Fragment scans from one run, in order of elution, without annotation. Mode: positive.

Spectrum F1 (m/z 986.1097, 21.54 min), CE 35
pk 798.9637 999

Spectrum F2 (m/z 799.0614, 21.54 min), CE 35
pk 273.0272 49, pk 275.1476 50
pk 318.9857 100, pk 337.0439 999
pk 338.0583 127, pk 463.1459 61
pk 780.9233 96

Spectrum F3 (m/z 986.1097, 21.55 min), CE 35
pk 781.8611 47, pk 798.9154 297
pk 799.9626 999

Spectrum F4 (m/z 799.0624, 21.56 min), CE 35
pk 245.1066 44, pk 273.0302 65
pk 275.0699 64, pk 319.0635 122
pk 337.0089 999, pk 338.0797 109
pk 463.0441 59, pk 781.0346 99

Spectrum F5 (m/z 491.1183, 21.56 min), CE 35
pk 147.0508 51, pk 321.1660 136
pk 327.0069 43, pk 420.1840 45
pk 473.0837 999, pk 474.1830 224

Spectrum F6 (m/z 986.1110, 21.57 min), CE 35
pk 780.9840 45, pk 798.9297 999

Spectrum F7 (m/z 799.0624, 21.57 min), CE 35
pk 273.0330 52, pk 275.0980 50
pk 319.0386 98, pk 337.0257 999
pk 338.0846 126, pk 463.0781 46
pk 780.9068 112

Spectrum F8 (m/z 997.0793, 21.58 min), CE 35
pk 303.0958 242, pk 311.0021 105
pk 313.1092 140, pk 329.1366 130
pk 337.0566 421, pk 339.1006 383
pk 367.0798 201, pk 383.0554 790
pk 393.0300 126, pk 395.0173 107
pk 397.0219 105, pk 410.9346 232
pk 421.0172 105, pk 438.9724 961
pk 441.1654 115, pk 452.9960 258
pk 456.9075 127, pk 463.0060 506
pk 467.0163 380, pk 472.9855 311
pk 481.0766 176, pk 484.9265 455
pk 491.0359 999, pk 498.9689 310
pk 516.9845 214, pk 643.0359 312
pk 946.7906 95, pk 979.0391 219

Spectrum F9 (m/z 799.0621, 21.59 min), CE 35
pk 273.0357 64, pk 275.1413 50
pk 319.0320 99, pk 337.0455 999
pk 338.1107 115, pk 463.0131 56
pk 780.9013 96

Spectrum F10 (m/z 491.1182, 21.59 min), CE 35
pk 147.0590 47, pk 321.1434 134
pk 327.0474 47, pk 420.2146 43
pk 473.0679 999, pk 474.1884 189

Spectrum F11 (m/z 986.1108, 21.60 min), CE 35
pk 798.9496 999

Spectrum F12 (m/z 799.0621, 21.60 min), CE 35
pk 272.9725 54, pk 275.0824 42
pk 318.9759 104, pk 337.0181 999
pk 338.0573 123, pk 463.0897 60
pk 780.9143 105

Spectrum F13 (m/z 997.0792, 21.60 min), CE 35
pk 302.0530 109, pk 303.0447 216
pk 313.0261 127, pk 329.1641 120
pk 337.0727 369, pk 339.0516 365
pk 365.0521 107, pk 367.0803 214
pk 383.0594 826, pk 394.9474 111
pk 397.0255 114, pk 411.1701 235
pk 421.0884 152, pk 423.1339 106
pk 429.1319 102, pk 438.9575 999
pk 452.9674 201, pk 456.9637 106
pk 463.1089 461, pk 467.0454 452
pk 473.1213 290, pk 481.0082 158
pk 485.0132 439, pk 491.0464 995
pk 498.9252 317, pk 517.0027 280
pk 642.9907 350, pk 978.7472 243

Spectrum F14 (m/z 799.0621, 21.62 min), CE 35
pk 273.0313 61, pk 275.0957 51
pk 318.9964 122, pk 337.0116 999
pk 338.0904 116, pk 462.9120 61
pk 781.0472 104

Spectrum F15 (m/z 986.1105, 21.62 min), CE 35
pk 781.0198 47, pk 798.9359 999

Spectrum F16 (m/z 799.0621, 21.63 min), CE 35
pk 273.0063 61, pk 275.0647 46
pk 319.0426 110, pk 337.0329 999
pk 338.0705 137, pk 463.0196 58
pk 780.9435 106, pk 781.9511 41

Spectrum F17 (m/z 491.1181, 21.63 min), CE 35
pk 147.0457 50, pk 321.2141 83
pk 420.2859 79, pk 473.0616 999
pk 474.2174 339

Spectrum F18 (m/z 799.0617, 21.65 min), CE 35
pk 245.1461 42, pk 273.1178 56
pk 275.0934 54, pk 301.1165 41
pk 318.9556 107, pk 337.0369 999
pk 338.0609 118, pk 445.0147 41
pk 463.0370 48, pk 781.0045 100

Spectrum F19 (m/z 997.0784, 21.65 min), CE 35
pk 303.0643 280, pk 311.1554 115
pk 313.0428 145, pk 329.1301 114
pk 337.0413 428, pk 339.1189 343
pk 367.0641 170, pk 383.0551 740
pk 384.0525 122, pk 393.0298 112
pk 395.0637 125, pk 410.9954 334
pk 438.9345 999, pk 439.9620 159
pk 452.9662 263, pk 456.9667 131
pk 463.0578 490, pk 466.9385 386
pk 471.0108 117, pk 472.9731 256
pk 481.0004 138, pk 484.9455 459
pk 491.0418 883, pk 492.0284 173
pk 498.9494 348, pk 516.9496 210
pk 642.9609 439, pk 978.8810 175

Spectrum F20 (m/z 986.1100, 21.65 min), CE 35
pk 780.9214 42, pk 798.9606 999

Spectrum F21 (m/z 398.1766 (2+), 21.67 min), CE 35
pk 346.8857 65, pk 369.8312 419
pk 375.3564 999, pk 376.2744 62
pk 384.3838 182, pk 389.3204 55
pk 614.1605 61

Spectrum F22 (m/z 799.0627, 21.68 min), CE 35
pk 273.0207 60, pk 275.1116 43
pk 319.0412 107, pk 337.0182 999
pk 338.0631 104, pk 463.0574 53
pk 780.8253 125

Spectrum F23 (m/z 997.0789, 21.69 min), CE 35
pk 303.1366 250, pk 313.0995 115
pk 329.1461 120, pk 337.0634 448
pk 339.1118 310, pk 367.0590 156
pk 383.0593 863, pk 384.1097 124
pk 392.9979 114, pk 395.1070 154
pk 396.9970 102, pk 410.9540 331
pk 422.9926 176, pk 438.9649 999
pk 440.0521 149, pk 452.9653 227
pk 456.9752 170, pk 463.1072 542
pk 466.9231 460, pk 473.0709 237
pk 481.0573 163, pk 484.9690 384
pk 491.0771 840, pk 491.9974 155
pk 498.9221 329, pk 516.8331 241
pk 643.0719 344, pk 978.7228 262

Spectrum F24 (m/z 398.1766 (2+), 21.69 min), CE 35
pk 346.8496 60, pk 369.8562 439
pk 375.3499 999, pk 384.3319 187
pk 389.0692 59, pk 614.2253 74

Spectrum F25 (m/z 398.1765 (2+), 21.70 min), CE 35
pk 346.8928 65, pk 369.8697 447
pk 375.3609 999, pk 376.3009 50
pk 384.4034 167, pk 389.3524 55
pk 614.2633 79

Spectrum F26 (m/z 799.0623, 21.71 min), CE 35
pk 245.1413 41, pk 273.0571 49
pk 275.0137 49, pk 319.0589 105
pk 337.0766 999, pk 338.0705 120
pk 463.0109 51, pk 780.8631 126

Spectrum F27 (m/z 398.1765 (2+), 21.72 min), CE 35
pk 346.7108 41, pk 369.9028 566
pk 375.2357 999, pk 375.9047 484
pk 384.4233 247, pk 389.0524 60
pk 614.1993 86, pk 615.2243 40

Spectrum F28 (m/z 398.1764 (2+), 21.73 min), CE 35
pk 346.8503 58, pk 369.6784 280
pk 370.3603 137, pk 375.3912 999
pk 376.3001 56, pk 384.4004 168
pk 389.1085 42, pk 614.1735 63

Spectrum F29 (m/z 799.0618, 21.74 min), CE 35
pk 245.0601 51, pk 273.0817 53
pk 275.0559 49, pk 319.0720 104
pk 336.9914 999, pk 338.0499 124
pk 463.0722 57, pk 780.8980 147

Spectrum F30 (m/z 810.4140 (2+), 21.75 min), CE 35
pk 665.8900 85, pk 666.5836 75
pk 680.1401 566, pk 722.6140 150
pk 736.5771 999, pk 737.4591 65
pk 787.8343 96, pk 788.4917 76
pk 801.7909 308, pk 802.5226 77
pk 994.3593 44, pk 1065.4534 83
pk 1164.5066 201, pk 1165.4346 113
pk 1221.4922 89, pk 1222.5219 61

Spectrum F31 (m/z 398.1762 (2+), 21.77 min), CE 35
pk 346.8407 50, pk 369.8631 385
pk 375.3987 999, pk 384.1711 141
pk 384.8639 57, pk 389.3562 46
pk 614.1458 62

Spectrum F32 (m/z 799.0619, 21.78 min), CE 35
pk 273.0250 57, pk 275.0702 45
pk 318.9895 113, pk 337.0389 999
pk 338.0438 105, pk 445.0691 43
pk 463.0606 56, pk 780.8475 119

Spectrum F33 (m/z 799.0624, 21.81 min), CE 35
pk 245.0574 47, pk 273.0209 59
pk 275.1081 41, pk 319.0684 110
pk 337.0615 999, pk 338.1302 130
pk 463.0972 72, pk 781.0117 97

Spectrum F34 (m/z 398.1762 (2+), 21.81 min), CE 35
pk 214.1140 62, pk 219.1245 55
pk 232.2618 106, pk 242.1921 54
pk 259.1826 179, pk 346.7794 77
pk 369.5266 480, pk 370.4066 244
pk 375.1327 999, pk 375.8067 471
pk 378.5748 44, pk 384.0568 553
pk 384.8498 252, pk 388.5188 81
pk 389.4688 55, pk 536.0414 92
pk 537.1943 415, pk 538.2180 119
pk 614.2767 97, pk 682.1920 317
pk 683.2946 139, pk 710.2153 504
pk 711.2057 176

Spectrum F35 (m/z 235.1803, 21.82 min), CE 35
pk 86.0881 788, pk 87.0722 344
pk 151.0529 130, pk 166.1199 999

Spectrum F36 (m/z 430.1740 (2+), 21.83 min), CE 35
pk 182.0641 75, pk 249.0189 264
pk 269.2021 71, pk 286.1617 97
pk 293.2296 53, pk 339.6329 90
pk 353.2072 52, pk 370.8169 57
pk 373.2218 159, pk 383.1458 65
pk 386.5622 71, pk 393.4253 57
pk 398.4092 72, pk 407.2525 999
pk 407.9129 513, pk 412.2660 313
pk 413.1486 106, pk 416.3611 381
pk 421.1792 550, pk 421.8138 278
pk 487.1642 55, pk 565.1063 104
pk 574.2610 56, pk 591.1816 57
pk 712.2878 80, pk 772.1148 658
pk 773.2177 268, pk 774.3328 98

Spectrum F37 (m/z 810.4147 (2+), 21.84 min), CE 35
pk 666.0736 124, pk 679.9346 355
pk 680.6154 225, pk 722.3751 49
pk 723.1051 92, pk 736.5585 999
pk 737.5936 186, pk 788.0542 141
pk 788.9762 44, pk 793.1559 66
pk 801.8451 138, pk 1065.4301 75
pk 1066.4290 45, pk 1164.4792 190
pk 1165.5681 117, pk 1221.4741 71
pk 1222.5632 50

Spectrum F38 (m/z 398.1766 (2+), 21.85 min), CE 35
pk 186.2228 49, pk 214.2117 82
pk 232.1379 191, pk 233.1571 55
pk 242.0963 86, pk 259.1216 320
pk 345.3494 67, pk 346.6335 60
pk 368.9496 74, pk 369.8491 320
pk 374.6426 155, pk 375.4405 868
pk 376.3007 77, pk 383.3313 81
pk 384.3694 999, pk 385.3144 83
pk 388.2867 82, pk 389.4341 101
pk 536.1571 153, pk 537.1981 668
pk 538.1993 184, pk 563.2393 82
pk 614.2286 63, pk 682.2084 530
pk 683.1871 236, pk 710.1473 782
pk 711.1804 326, pk 712.1299 77

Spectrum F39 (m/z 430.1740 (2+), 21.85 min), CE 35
pk 161.9896 40, pk 182.1063 47
pk 249.0240 194, pk 269.0407 54
pk 286.1750 59, pk 339.5993 74
pk 373.2059 91, pk 386.4520 43
pk 398.3039 43, pk 407.4322 999
pk 412.1805 198, pk 413.1649 60
pk 416.2022 208, pk 416.8128 113
pk 421.3176 751, pk 565.1276 59
pk 566.2302 41, pk 678.2425 43
pk 712.1862 71, pk 740.2383 47
pk 772.2220 510, pk 773.2429 168

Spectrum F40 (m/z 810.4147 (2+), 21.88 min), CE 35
pk 665.8609 91, pk 666.5438 75
pk 679.8326 269, pk 680.5089 312
pk 722.5471 119, pk 723.4953 41
pk 728.1142 42, pk 736.5561 999
pk 737.5054 211, pk 787.8616 72
pk 788.5542 98, pk 793.3181 46
pk 801.7047 139, pk 994.4555 40
pk 1065.4502 73, pk 1066.4883 54
pk 1164.4510 188, pk 1165.4504 111
pk 1221.5593 87, pk 1222.5865 54

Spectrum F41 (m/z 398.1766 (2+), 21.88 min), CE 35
pk 186.1626 56, pk 214.1567 82
pk 232.1556 165, pk 242.2053 74
pk 259.1602 322, pk 345.3250 41
pk 361.8210 45, pk 368.8144 56
pk 369.7491 360, pk 375.1111 769
pk 375.7406 101, pk 384.1867 960
pk 388.5424 138, pk 389.3379 74
pk 536.0699 179, pk 537.2259 741
pk 538.1547 73, pk 563.1401 82
pk 614.2231 52, pk 655.2261 57
pk 682.1727 684, pk 683.2436 82
pk 710.1335 999, pk 711.1672 139

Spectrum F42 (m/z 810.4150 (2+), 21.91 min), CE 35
pk 456.1689 40, pk 666.0572 229
pk 679.8690 535, pk 680.5168 391
pk 722.5399 228, pk 727.5764 45
pk 736.4498 999, pk 737.0684 540
pk 787.7476 98, pk 788.5466 151
pk 793.4837 99, pk 801.8113 505
pk 802.5042 99, pk 994.3694 58
pk 1065.4827 120, pk 1066.5563 50
pk 1164.4215 323, pk 1165.5461 187
pk 1221.5228 149, pk 1222.5005 71

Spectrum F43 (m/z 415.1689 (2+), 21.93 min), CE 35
pk 219.0461 113, pk 324.7790 67
pk 337.1563 41, pk 343.2376 79
pk 363.8937 117, pk 367.1214 71
pk 386.8477 835, pk 387.7543 73
pk 392.3888 999, pk 393.3009 68
pk 397.0859 81, pk 401.2836 121
pk 406.2184 60, pk 430.1371 102
pk 487.1349 40, pk 648.1824 40

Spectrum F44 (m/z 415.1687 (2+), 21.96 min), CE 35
pk 219.0815 113, pk 324.7937 88
pk 337.1872 153, pk 343.1442 81
pk 355.3508 50, pk 363.9334 99
pk 367.0921 238, pk 368.1600 44
pk 379.2226 58, pk 386.7161 651
pk 387.3833 248, pk 392.3714 999
pk 393.2529 61, pk 397.0945 265
pk 398.1354 48, pk 401.1725 95
pk 406.2703 57, pk 430.1822 113
pk 431.1767 42

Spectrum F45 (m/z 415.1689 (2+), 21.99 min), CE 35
pk 219.1172 96, pk 283.1141 80
pk 295.1614 140, pk 324.9284 76
pk 337.1205 542, pk 338.1109 98
pk 343.1691 78, pk 355.1117 76
pk 363.9680 93, pk 367.1338 805
pk 368.2362 130, pk 379.0310 235
pk 380.1089 43, pk 386.8710 824
pk 387.7922 44, pk 392.3967 999
pk 393.3151 60, pk 397.1103 983
pk 398.2267 200, pk 401.4152 122
pk 406.3484 74, pk 430.2244 112
pk 487.1917 43

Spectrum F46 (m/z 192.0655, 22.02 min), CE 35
pk 146.0612 114, pk 173.9911 999

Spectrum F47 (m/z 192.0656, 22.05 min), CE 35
pk 146.0761 115, pk 174.0106 999

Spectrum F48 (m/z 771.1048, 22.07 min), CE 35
pk 233.0341 217, pk 243.0810 88
pk 261.0388 639, pk 278.3103 82
pk 278.9866 334, pk 304.9407 999
pk 413.0765 132, pk 430.8534 424
pk 448.9792 104, pk 582.9684 82
pk 600.8823 47, pk 618.6719 59

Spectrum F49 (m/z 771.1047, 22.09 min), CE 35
pk 233.0412 248, pk 243.1289 98
pk 260.9949 824, pk 278.1634 105
pk 278.9328 446, pk 304.9639 999
pk 412.9521 151, pk 429.8093 41
pk 430.9088 612, pk 448.9764 152
pk 582.8833 103, pk 601.1458 52
pk 618.8052 78

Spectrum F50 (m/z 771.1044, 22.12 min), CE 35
pk 233.0715 237, pk 243.1009 87
pk 261.0117 660, pk 279.0036 318
pk 304.9449 999, pk 413.0608 173
pk 430.1719 46, pk 430.8986 472
pk 449.1009 96, pk 582.9561 108
pk 600.9116 55, pk 619.0060 77

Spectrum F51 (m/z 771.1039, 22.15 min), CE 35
pk 233.0168 279, pk 243.0600 70
pk 261.0434 735, pk 278.9145 435
pk 304.9496 999, pk 413.0507 155
pk 430.2888 50, pk 430.9451 547
pk 448.9778 119, pk 582.9208 145
pk 601.1046 95, pk 618.9982 79

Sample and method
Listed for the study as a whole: Jatropha curcas, blank sample
MS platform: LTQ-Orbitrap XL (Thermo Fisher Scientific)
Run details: isolate: KDRI2022_SE15_JC0001; tissue: fruit; organism: Jatropha curcas; dev stage: stage 1 (female flower-buds)
Project: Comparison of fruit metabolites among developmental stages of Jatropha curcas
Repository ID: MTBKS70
